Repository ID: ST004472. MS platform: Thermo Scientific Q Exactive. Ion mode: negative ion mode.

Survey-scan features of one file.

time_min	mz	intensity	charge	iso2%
12.27	94.039	2.1e5	-	-
12.27	166.997	1.5e5	-	-
12.27	143.035	1.3e5	-	-
12.27	125.018	5.5e5	1	-
12.27	104.062	1.5e5	-	-
12.28	231.081	4.8e5	-	-
12.28	165.050	1.2e5	-	-
12.28	73.020	5.2e5	-	-
12.28	173.082	1.3e5	-	-
12.29	92.063	3.5e5	-	-
12.29	103.022	2.3e5	-	-
12.29	153.059	1.8e5	-	-
12.29	223.159	1.5e5	-	-
12.29	119.035	3.2e5	-	-
12.29	219.037	1.5e5	-	-
12.29	88.039	1.2e5	-	-
12.30	165.040	4.6e5	-	-
12.30	414.164	2.3e5	-	-
12.30	104.034	5.8e5	-	-
12.31	223.056	7.2e5	-	-
12.31	74.999	7.0e5	-	-
12.31	77.015	1.9e5	-	-
12.31	156.027	1.5e5	-	-
12.31	309.039	1.2e5	-	-
12.31	265.083	5.8e5	-	-
12.31	134.047	3.6e5	-	-
12.32	122.045	5.7e5	-	-
12.32	83.025	4.0e5	-	-
12.32	183.060	2.4e5	-	-
12.32	243.081	1.5e5	-	-
12.32	244.978	2.4e5	-	-
12.34	91.031	9.5e5	-	-
12.34	153.059	1.5e5	-	-
12.34	147.030	1.4e5	-	-
12.35	148.051	5.6e5	-	-
12.35	131.044	5.5e5	-	-
12.35	228.081	5.3e5	-	-
12.35	76.039	2.8e5	-	-
12.35	114.936	1.8e5	-	-
12.36	167.997	1.3e5	-	-
12.37	185.158	9.4e5	-	-
12.37	83.025	4.2e5	-	-
12.37	76.039	2.9e5	-	-
12.37	227.086	2.6e5	-	-
12.37	212.068	2.1e5	-	-
12.38	119.976	5.9e5	-	-
12.38	92.062	3.1e5	-	-
12.38	143.107	3.1e5	1	-
12.38	146.966	3.7e5	-	-
12.39	92.006	2.9e5	-	-
12.39	74.003	1.7e5	-	-
12.41	221.160	3.8e5	-	-
12.41	376.066	3.6e5	-	-
12.41	101.024	3.4e5	-	-
12.41	152.046	1.4e5	-	-
12.41	125.900	1.2e5	-	-
12.41	223.056	6.3e5	-	-
12.42	114.056	5.3e5	-	-
12.42	245.217	1.7e5	-	-
12.45	184.998	3.9e5	-	-
12.45	92.062	2.0e5	-	-
12.46	125.900	1.2e5	-	-
12.47	112.040	2.5e5	-	-
12.48	125.018	6.9e5	-	-
12.49	362.102	2.6e5	-	-
12.49	156.030	2.4e5	-	-
12.49	220.949	2.3e5	-	-
12.49	92.006	1.4e5	-	-
12.50	185.155	3.3e5	-	-
12.50	221.155	1.9e5	-	-
12.50	393.133	1.3e5	-	-
12.51	207.051	8.7e5	1	-
12.51	98.007	3.4e5	-	-
12.52	220.946	1.9e5	-	-
12.52	125.900	1.3e5	-	-
12.53	224.023	7.1e5	-	-
12.53	307.093	1.2e5	-	-
12.55	336.060	2.3e5	-	-
12.55	119.947	2.6e5	-	-
12.56	184.997	1.6e5	-	-
12.56	171.066	1.4e5	-	-
12.58	152.986	2.2e5	-	-
12.63	102.056	9.8e5	-	-
12.64	145.071	1.3e5	-	-
12.65	261.067	1.4e5	-	-
12.67	76.970	1.3e5	-	-
12.70	259.130	5.7e5	1	-
12.70	229.991	4.2e5	1	-
12.70	145.069	3.3e5	1	-
12.70	253.086	4.4e5	1	5
12.70	144.957	3.1e5	-	-
12.70	101.061	2.9e5	-	-
12.70	241.012	1.3e5	-	-
12.72	147.018	2.7e5	-	-
12.74	332.992	2.3e5	-	-
12.74	304.061	4.3e5	-	-
12.74	166.996	2.1e5	-	-
12.75	330.021	3.2e5	-	-
12.75	327.046	2.1e5	-	-
12.76	513.075	2.0e5	1	-
12.76	303.002	1.5e5	-	-
12.76	491.093	2.8e5	1	-
12.76	413.046	1.6e5	1	-
12.76	370.108	1.2e5	-	-
12.78	78.035	1.4e5	-	-
12.80	166.014	3.7e5	-	-
12.83	101.061	2.6e5	-	-
12.83	269.002	5.0e5	1	-
12.84	320.073	1.7e5	-	-
12.84	144.959	1.6e5	-	-
12.84	145.071	1.5e5	-	-
12.85	265.083	5.1e5	1	-
12.86	290.088	2.5e5	1	-
12.87	112.985	1.2e5	-	-
12.88	159.030	7.7e5	-	-
12.90	235.953	4.9e5	-	-
12.94	208.934	1.3e5	-	-
12.95	161.045	5.3e5	-	-
12.95	376.066	4.5e5	1	-
12.95	254.015	1.6e5	-	-
12.95	250.981	1.4e5	-	-
12.96	99.006	2.3e5	-	-
12.97	124.010	1.4e5	-	-
12.97	356.171	1.2e5	-	-
12.97	156.023	1.2e5	-	-
12.98	348.087	9.6e5	-	-
12.98	309.040	2.8e5	1	-
12.98	243.092	1.3e5	-	-
13.00	131.046	2.3e5	-	-
13.00	362.103	2.2e5	1	-
13.01	172.958	1.3e5	-	-
13.04	114.965	2.3e5	-	-
13.07	278.000	5.9e5	-	-
13.07	320.047	2.7e5	-	-
13.07	192.990	1.4e5	-	-
13.10	253.086	6.7e5	1	-
13.10	224.023	6.6e5	-	-
13.10	190.015	1.4e5	-	-
13.13	103.003	4.4e5	-	-
13.13	152.986	3.0e5	-	-
13.13	254.981	1.7e5	-	-
13.16	145.069	6.0e5	-	-
13.16	229.991	5.3e5	1	-
13.16	166.996	2.3e5	-	-
13.16	313.018	1.6e5	-	-
13.16	101.056	1.6e5	-	-
13.16	175.047	1.5e5	-	-
13.16	148.991	1.4e5	-	-
13.19	134.894	7.7e5	-	-
13.19	332.992	6.4e5	-	-
13.19	136.891	2.5e5	-	-
13.19	125.900	1.8e5	-	-
13.19	207.081	1.6e5	-	-
13.19	227.936	1.2e5	-	-
13.21	99.009	3.7e5	-	-
13.21	252.074	3.5e5	-	-
13.21	269.002	3.2e5	-	-
13.21	78.035	2.2e5	-	-
13.21	122.024	1.8e5	-	-
13.21	306.029	1.5e5	-	-
13.21	151.018	1.3e5	-	-
13.23	277.050	4.3e5	1	-
13.23	159.066	1.8e5	-	-
13.23	158.082	1.3e5	-	-
13.25	103.003	4.6e5	-	-
13.25	249.052	2.8e5	-	-
13.25	153.981	2.3e5	-	-
13.25	324.050	1.6e5	-	-
13.27	118.091	6.1e5	-	-
13.27	114.936	3.3e5	-	-
13.27	115.042	2.7e5	-	-
13.27	114.963	2.1e5	-	-
13.27	122.976	1.8e5	-	-
13.27	187.972	1.6e5	-	-
13.27	143.071	1.4e5	-	-
13.29	83.025	7.6e5	-	-
13.29	245.114	2.5e5	1	-
13.29	165.040	2.5e5	-	-
13.29	234.062	2.0e5	-	-
13.29	280.028	1.9e5	-	-
13.29	273.034	1.5e5	-	-
13.29	99.045	1.3e5	-	-
13.31	259.091	8.1e5	1	-
13.31	203.028	6.8e5	-	-
13.31	304.134	2.3e5	-	-
13.31	176.009	2.0e5	-	-
13.31	398.123	1.9e5	-	-
13.31	374.094	1.8e5	-	-
13.31	188.140	1.7e5	-	-
13.31	292.016	1.5e5	-	-
13.31	237.109	1.4e5	-	-
13.31	293.044	1.3e5	-	-
13.33	200.054	8.9e5	1	-
13.33	125.900	2.4e5	-	-
13.33	119.048	1.8e5	-	-
13.33	231.087	1.4e5	-	-
13.33	260.062	1.2e5	-	-
13.35	123.902	6.6e5	-	-
13.35	119.976	5.5e5	-	-
13.35	301.129	1.5e5	1	-
13.35	287.125	1.2e5	-	-
13.37	302.045	4.4e5	1	-
13.37	116.928	2.1e5	-	-
13.37	316.140	1.7e5	-	-
13.38	115.040	7.9e5	-	-
13.38	134.865	6.9e5	-	-
13.38	273.052	3.9e5	-	-
13.38	136.863	3.1e5	-	-
13.38	224.803	2.7e5	-	-
13.38	203.023	2.6e5	-	-
13.38	86.025	2.6e5	-	-
13.38	135.030	2.3e5	-	-
13.38	207.081	2.1e5	-	-
13.38	226.801	1.9e5	-	-
13.38	96.969	1.7e5	-	-
13.40	231.098	6.1e5	1	7
13.40	202.072	5.2e5	-	-
13.40	145.050	4.7e5	-	-
13.40	148.991	2.9e5	-	-
13.40	308.098	1.8e5	1	-
13.42	118.093	5.4e5	-	-
13.42	207.073	1.6e5	-	-
13.42	204.051	1.4e5	-	-
13.42	100.004	1.2e5	-	-
13.44	225.017	2.6e5	-	-
13.44	286.102	2.2e5	-	-
13.44	331.072	2.0e5	-	-
13.44	111.020	2.0e5	-	-
13.44	195.077	1.2e5	-	-
13.46	170.046	6.7e5	1	-
13.46	230.039	2.3e5	-	-
13.46	136.991	1.5e5	-	-
13.48	208.057	1.8e5	-	-
13.48	100.077	1.8e5	-	-
13.48	116.978	1.5e5	-	-
13.50	92.975	4.6e5	-	-
13.50	259.057	3.1e5	-	-
13.50	250.992	3.0e5	-	-
13.50	94.972	1.8e5	-	-
13.50	189.088	1.6e5	-	-
13.50	116.035	1.5e5	-	-
13.50	168.103	1.4e5	-	-
13.50	193.065	1.3e5	-	-
13.50	167.043	1.3e5	-	-
13.50	181.038	1.2e5	-	-
13.52	256.082	1.0e6	1	-
13.52	130.998	4.4e5	-	-
13.52	313.113	4.0e5	-	-
13.52	174.040	3.5e5	-	-
13.52	336.050	3.4e5	-	-
13.52	103.040	2.6e5	-	-
13.52	191.019	2.3e5	-	-
13.52	138.970	2.0e5	-	-
13.52	156.027	1.3e5	-	-
13.52	302.124	1.3e5	-	-
13.54	244.113	9.0e5	-	-
13.54	784.149	8.8e5	1	9
13.54	555.977	7.4e5	1	39
13.54	145.116	7.1e5	-	-
13.54	288.109	5.7e5	-	-
13.54	227.065	5.2e5	-	-
13.54	132.964	4.9e5	-	-
13.54	347.102	4.8e5	1	-
13.54	231.062	4.0e5	-	-
13.54	367.056	3.9e5	-	-
13.54	177.040	3.2e5	-	-
13.54	291.131	2.8e5	-	-
13.54	471.082	2.7e5	-	-
13.54	260.058	2.0e5	-	-
13.54	457.070	1.9e5	-	-
13.54	324.050	1.7e5	-	-
13.54	205.071	1.3e5	-	-
13.54	167.011	1.3e5	-	-
13.54	410.563	1.2e5	-	-
13.55	664.116	9.4e5	1	7
13.55	314.097	2.5e5	-	-
13.55	459.085	2.2e5	-	-
13.55	235.991	1.6e5	-	-
13.55	286.050	1.5e5	-	-
13.55	376.136	1.3e5	-	-
13.55	260.071	1.3e5	-	-
13.58	236.988	6.5e5	-	-
13.58	101.072	4.1e5	-	-
13.58	74.004	3.7e5	-	-
13.58	249.055	3.7e5	-	-
13.58	125.035	3.5e5	-	-
13.58	165.945	3.5e5	-	-
13.58	258.073	1.8e5	-	-
13.58	109.040	1.4e5	-	-
13.58	107.025	1.3e5	-	-
13.58	121.981	1.2e5	-	-
13.61	145.118	7.4e5	-	-
13.61	246.042	6.5e5	-	-
13.61	279.034	3.1e5	-	-
13.61	438.082	2.9e5	-	-
13.61	229.012	2.2e5	-	-
13.64	308.992	9.2e5	-	-
13.64	275.022	8.2e5	-	-
13.64	808.118	5.0e5	1	-
13.64	394.135	4.3e5	-	-
13.64	262.093	3.7e5	-	-
13.64	382.100	3.1e5	-	-
13.64	635.143	2.7e5	-	-
13.64	131.046	2.7e5	-	-
13.64	337.058	2.6e5	-	-
13.64	383.114	2.4e5	-	-
13.64	274.025	2.3e5	-	-
13.64	595.203	2.2e5	-	-
13.64	402.164	2.0e5	-	-
13.64	245.046	1.7e5	-	-
13.64	116.035	1.6e5	-	-
13.64	280.013	1.5e5	-	-
13.64	84.045	1.2e5	-	-
13.66	386.033	6.0e5	-	-
13.66	521.132	5.7e5	1	-
13.66	288.066	5.1e5	-	-
13.66	168.027	3.7e5	-	-
13.66	267.072	2.9e5	-	-
13.66	293.099	2.9e5	-	-
13.66	254.078	2.8e5	-	-
13.66	306.908	2.4e5	-	-
13.66	228.099	2.0e5	-	-
13.66	315.081	2.0e5	-	-
13.66	611.144	1.9e5	-	-
13.66	228.036	1.6e5	-	-
13.66	475.111	1.6e5	-	-
13.66	322.089	1.5e5	-	-
13.66	254.991	1.4e5	-	-
13.66	143.046	1.4e5	-	-
13.66	210.088	1.4e5	-	-
13.69	147.043	7.5e5	-	-
13.69	651.115	6.9e5	1	-
13.69	563.179	4.9e5	1	-
13.69	228.049	1.9e5	-	-
13.69	766.107	1.5e5	-	-
13.69	260.088	1.4e5	-	-
13.71	403.148	8.0e5	1	-
13.71	330.070	4.0e5	-	-
13.71	129.067	1.8e5	-	-
13.71	326.075	1.7e5	-	-
13.71	289.177	1.5e5	-	-
13.71	218.103	1.4e5	-	-
13.73	145.991	9.1e5	1	-
13.73	289.044	6.6e5	-	-
13.73	440.132	5.3e5	-	-
13.73	369.010	5.0e5	-	-
13.73	529.041	4.6e5	-	-
13.73	104.069	3.9e5	-	-
13.73	100.040	3.4e5	-	-
13.73	327.000	3.3e5	-	-
13.73	317.039	3.1e5	-	-
13.73	276.108	3.0e5	-	-
13.73	104.002	2.8e5	-	-
13.73	318.096	2.2e5	-	-
13.73	441.104	2.2e5	-	-
13.73	318.022	2.1e5	-	-
13.73	399.057	2.0e5	-	-
13.73	219.978	2.0e5	-	-
13.73	406.966	1.8e5	-	-
13.73	266.005	1.6e5	-	-
13.73	689.072	1.5e5	-	-
13.73	127.990	1.4e5	-	-
13.76	130.051	3.6e5	-	-
13.76	292.073	3.3e5	-	-
13.76	361.138	3.1e5	-	-
13.76	401.528	3.1e5	-	-
13.76	563.123	1.9e5	-	-
13.76	245.114	1.8e5	-	-
13.76	487.030	1.5e5	-	-
13.76	118.011	1.3e5	-	-
13.76	114.019	1.3e5	-	-
13.76	203.067	1.3e5	-	-
13.76	257.934	1.2e5	-	-
13.78	120.012	9.9e5	-	-
13.78	126.905	9.9e5	-	-
13.78	157.051	8.7e5	-	-
13.78	442.009	8.3e5	1	13
13.78	93.046	8.2e5	-	-
13.78	110.072	4.2e5	-	-
13.78	118.009	3.3e5	-	-
13.78	142.051	2.8e5	-	-
13.78	106.039	2.7e5	-	-
13.78	137.035	2.6e5	-	-
13.78	119.976	2.6e5	-	-
13.78	155.059	2.5e5	-	-
13.78	105.032	2.1e5	-	-
13.78	477.932	1.9e5	-	-
13.78	140.012	1.6e5	-	-
13.78	342.017	1.4e5	-	-
13.78	258.038	1.3e5	-	-
13.78	239.968	1.3e5	-	-
13.78	215.046	1.3e5	-	-
13.80	243.038	9.2e5	1	-
13.80	379.955	6.4e5	1	19
13.80	281.108	6.3e5	-	-
13.80	261.049	5.6e5	-	-
13.80	268.947	5.0e5	-	-
13.80	479.965	4.9e5	-	-
13.80	224.165	4.4e5	-	-
13.80	512.070	4.1e5	-	-
